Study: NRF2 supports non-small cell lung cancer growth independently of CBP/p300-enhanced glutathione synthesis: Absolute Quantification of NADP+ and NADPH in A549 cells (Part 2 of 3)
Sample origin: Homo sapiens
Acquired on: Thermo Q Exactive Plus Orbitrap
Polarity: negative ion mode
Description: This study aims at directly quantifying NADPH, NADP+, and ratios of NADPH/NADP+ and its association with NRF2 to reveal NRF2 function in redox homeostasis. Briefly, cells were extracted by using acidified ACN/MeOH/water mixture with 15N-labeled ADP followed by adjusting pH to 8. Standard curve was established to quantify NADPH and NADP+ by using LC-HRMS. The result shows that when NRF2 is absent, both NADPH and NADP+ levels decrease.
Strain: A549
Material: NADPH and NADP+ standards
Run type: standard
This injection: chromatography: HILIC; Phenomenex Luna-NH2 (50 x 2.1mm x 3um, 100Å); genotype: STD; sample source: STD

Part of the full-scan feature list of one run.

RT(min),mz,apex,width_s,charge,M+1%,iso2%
3.58,99.926,5.8e5,2,-,-,-
3.58,216.983,3.8e4,7,-,-,-
3.58,76.970,3.2e5,3,-,-,-
3.60,99.926,1.2e6,1,-,-,-
3.60,156.944,1.2e6,4,-,-,-
3.60,117.929,5.0e5,2,-,-,-
3.60,96.970,2.8e5,2,-,-,-
3.60,211.025,3.4e4,12,-,-,-
3.61,76.970,3.5e5,5,-,-,-
3.61,114.934,2.5e5,2,-,-,-
3.61,194.895,5.7e4,8,-,-,-
3.61,175.043,9.0e5,5,-,-,-
3.61,132.982,4.7e5,36,-,-,-
3.61,172.081,3.7e4,2,-,-,-
3.62,216.982,3.8e4,1,-,-,-
3.63,173.962,3.7e4,3,-,-,-
3.63,332.850,3.7e4,8,-,-,-
3.64,117.929,1.2e6,3,1,7,-
3.64,196.904,7.4e5,8,-,-,-
3.64,114.934,5.1e5,7,-,-,-
3.64,274.881,3.5e5,9,1,6,-
3.64,118.927,3.2e5,8,-,-,-
3.64,141.013,2.9e5,11,-,-,-
3.64,428.838,7.7e4,8,-,-,-
3.64,275.880,6.8e4,8,-,-,-
3.64,359.015,6.6e4,36,-,-,-
3.64,368.871,6.0e4,9,-,-,-
3.64,178.893,5.7e4,8,-,-,-
3.64,107.051,4.9e4,17,-,-,-
3.64,172.081,3.7e4,6,-,-,-
3.64,159.939,3.1e4,7,-,-,-
3.64,273.883,8.5e5,8,-,-,-
3.64,192.912,8.2e5,9,-,-,-
3.64,350.861,5.3e5,8,1,29,19
3.64,177.903,4.9e5,9,-,-,-
3.64,270.889,2.1e5,8,-,-,-
3.64,174.901,1.0e5,7,-,-,-
3.64,101.924,9.6e4,8,-,-,-
3.64,290.894,9.0e4,8,-,-,-
3.64,216.982,4.7e4,2,-,-,-
3.64,327.063,3.4e4,4,-,-,-
3.65,100.926,3.1e5,2,-,-,-
3.65,141.023,3.0e5,23,-,-,-
3.65,177.895,2.9e5,8,1,7,6
3.65,159.893,2.2e5,8,-,-,-
3.65,193.911,5.0e4,7,-,-,-
3.65,160.893,3.8e4,7,-,-,-
3.65,74.033,2.7e4,17,-,-,-
3.65,134.895,6.8e4,7,-,-,-
3.66,100.926,3.6e5,3,-,-,-
3.66,158.939,2.1e5,7,-,-,-
3.66,89.025,1.8e5,12,-,-,-
3.66,178.903,7.4e4,8,-,-,-
3.67,97.932,1.5e5,8,-,-,-
3.67,209.046,4.5e4,44,-,-,-
3.67,291.894,2.8e4,6,-,-,-
3.67,310.990,4.1e4,9,-,-,-
3.68,76.970,3.1e5,2,-,-,-
3.68,194.913,8.8e4,7,-,-,-
3.68,93.035,1.3e5,26,-,-,-
3.68,271.889,2.8e4,8,-,-,-
3.69,194.899,1.0e5,4,-,-,-
3.69,116.925,6.1e4,4,-,-,-
3.69,274.888,5.3e4,7,-,-,-
3.69,524.983,3.8e4,12,-,-,-
3.70,175.043,8.3e5,2,-,-,-
3.70,181.014,4.2e5,26,-,-,-
3.70,96.976,2.2e5,429,-,-,-
3.70,116.925,4.9e4,3,-,-,-
3.70,175.909,3.5e4,9,-,-,-
3.71,172.081,3.6e4,4,-,-,-
3.72,503.006,3.2e4,10,-,-,-
3.73,348.866,3.1e4,9,-,-,-
3.73,232.913,3.1e4,2,-,-,-
3.73,61.988,1.2e6,9,-,-,-
3.74,73.030,4.5e5,6,-,-,-
3.74,141.012,3.3e5,17,-,-,-
3.74,172.952,7.8e4,3,-,-,-
3.74,175.043,8.9e5,3,-,-,-
3.74,195.030,1.4e5,21,-,-,-
3.76,172.081,3.0e4,10,-,-,-
3.77,175.043,9.8e5,3,-,-,-
3.77,172.950,9.2e4,19,-,-,-
3.77,216.983,4.6e4,9,-,-,-
3.77,182.018,4.2e4,14,-,-,-
3.77,173.962,4.1e4,20,-,-,-
3.77,156.057,4.3e5,443,-,-,-
3.77,76.970,3.1e5,1,-,-,-
3.79,156.944,1.4e6,11,-,-,-
3.79,299.013,2.7e4,3,-,-,-
3.79,94.981,1.1e6,4,-,-,-
3.79,76.970,3.4e5,2,-,-,-
3.79,232.937,3.1e4,15,-,-,-
3.81,141.012,2.8e5,5,-,-,-
3.82,154.941,1.5e5,14,-,-,-
3.83,76.970,3.0e5,1,-,-,-
3.83,216.983,4.7e4,5,-,-,-
3.85,156.944,1.3e6,3,-,-,-
3.85,75.009,2.8e4,7,-,-,-
3.85,132.982,4.2e5,3,1,3,-
3.85,76.970,3.0e5,2,-,-,-
3.85,172.966,8.9e4,24,-,-,-
3.85,172.968,3.1e4,7,-,-,-
3.86,175.043,9.4e5,8,-,-,-
3.86,73.030,3.9e5,2,-,-,-
3.86,172.951,9.1e4,15,-,-,-
3.87,94.981,1.1e6,6,-,-,-
3.87,99.007,1.9e5,2,-,-,-
3.87,89.025,1.7e5,7,-,-,-
3.88,132.982,4.3e5,17,-,-,-
3.89,299.013,2.9e4,6,-,-,-
3.89,117.929,6.3e4,11,-,-,-
3.89,141.031,3.2e4,11,-,-,-
3.92,76.970,3.3e5,5,-,-,-
3.92,61.021,7.3e4,8,-,-,-
3.92,137.025,4.3e4,9,-,-,-
3.92,216.983,3.6e4,11,-,-,-
3.93,142.020,1.5e6,2,-,-,-
3.93,94.981,1.2e6,5,-,-,-
3.93,191.020,1.5e5,5,1,11,-
3.94,172.952,7.7e4,3,-,-,-
3.94,141.034,3.5e4,3,-,-,-
3.94,217.072,3.2e4,6,-,-,-
3.96,203.056,6.3e4,7,-,-,-
3.97,215.056,4.0e4,7,-,-,-
3.98,189.041,1.9e5,3,-,-,-
3.99,314.928,6.5e4,123,-,-,-
4.00,156.944,1.3e6,2,-,-,-
4.00,370.923,7.1e4,169,-,-,-
4.00,76.970,3.2e5,3,-,-,-
4.00,293.891,2.0e5,193,-,-,-
4.00,414.876,3.7e4,41,1,43,-
4.00,418.105,2.8e4,13,-,-,-
4.01,370.869,2.7e5,230,-,-,-
4.01,474.843,2.7e4,20,-,-,-
4.01,89.025,1.7e5,20,-,-,-
4.01,396.866,5.4e4,45,-,-,-
4.02,292.892,9.2e5,409,-,-,-
4.02,115.040,9.9e4,201,-,-,-
4.02,232.913,3.0e4,1,-,-,-
4.02,142.020,1.5e6,6,-,-,-
4.02,141.012,2.7e5,11,-,-,-
4.02,219.963,5.2e4,102,-,-,-
4.02,141.028,4.3e4,23,-,-,-
4.02,217.023,3.8e4,54,-,-,-
4.03,172.952,8.6e4,4,-,-,-
4.03,372.865,5.6e4,78,-,-,-
4.03,427.019,4.9e4,14,-,-,-
4.03,172.950,8.6e4,10,-,-,-
4.04,156.944,1.3e6,2,-,-,-
4.04,175.025,1.2e5,3,-,-,-
4.04,259.921,3.7e4,53,-,-,-
4.06,94.981,1.1e6,5,-,-,-
4.06,99.007,2.0e5,9,-,-,-
4.06,299.013,2.7e4,6,-,-,-
4.06,508.813,2.7e4,16,-,-,-
4.06,61.988,1.1e6,2,-,-,-
4.06,311.902,9.9e4,226,-,-,-
4.07,76.970,3.2e5,4,-,-,-
4.07,94.981,1.1e6,3,-,-,-
4.07,73.030,4.2e5,11,-,-,-
4.08,201.041,3.8e4,4,-,-,-
4.10,156.944,1.3e6,5,-,-,-
4.10,310.902,5.0e5,322,-,-,-
4.10,154.954,1.4e5,97,-,-,-
4.10,154.953,1.2e5,19,-,-,-
4.10,335.902,6.6e4,129,-,-,-
4.10,187.025,5.3e4,3,-,-,-
4.10,336.964,4.3e4,112,-,-,-
4.10,232.937,3.1e4,15,-,-,-
4.11,142.020,1.5e6,6,-,-,-
4.11,99.007,2.2e5,2,-,-,-
4.12,61.988,1.1e6,3,-,-,-
4.12,173.961,4.1e4,13,-,-,-
4.12,73.030,4.2e5,5,-,-,-
4.14,143.021,3.0e5,6,-,-,-
4.14,99.007,2.2e5,2,-,-,-
4.14,172.951,9.5e4,4,-,-,-
4.14,278.930,6.8e4,87,-,-,-
4.14,294.942,6.0e4,109,-,-,-
4.14,61.988,1.0e6,2,-,-,-
4.15,132.982,3.9e5,10,-,-,-
4.16,142.020,1.5e6,2,-,-,-
4.16,61.021,6.2e4,2,-,-,-
4.16,217.026,2.7e4,7,-,-,-
4.17,94.981,1.2e6,5,-,-,-
4.17,61.988,1.1e6,2,-,-,-
4.17,175.043,9.5e5,20,-,-,-
4.17,174.955,9.4e5,269,-,-,-
4.17,76.970,3.4e5,5,-,-,-
4.17,371.868,7.4e4,113,-,-,-
4.17,296.941,3.6e4,24,-,-,-
4.18,294.888,1.4e5,179,-,-,-
4.19,216.983,2.8e4,6,-,-,-
4.20,141.012,3.0e5,10,-,-,-
4.20,156.944,1.2e6,3,-,-,-
4.21,143.021,2.9e5,9,-,-,-
4.21,61.021,6.2e4,5,-,-,-
4.22,94.981,1.1e6,1,-,-,-
4.23,154.941,1.5e5,9,-,-,-
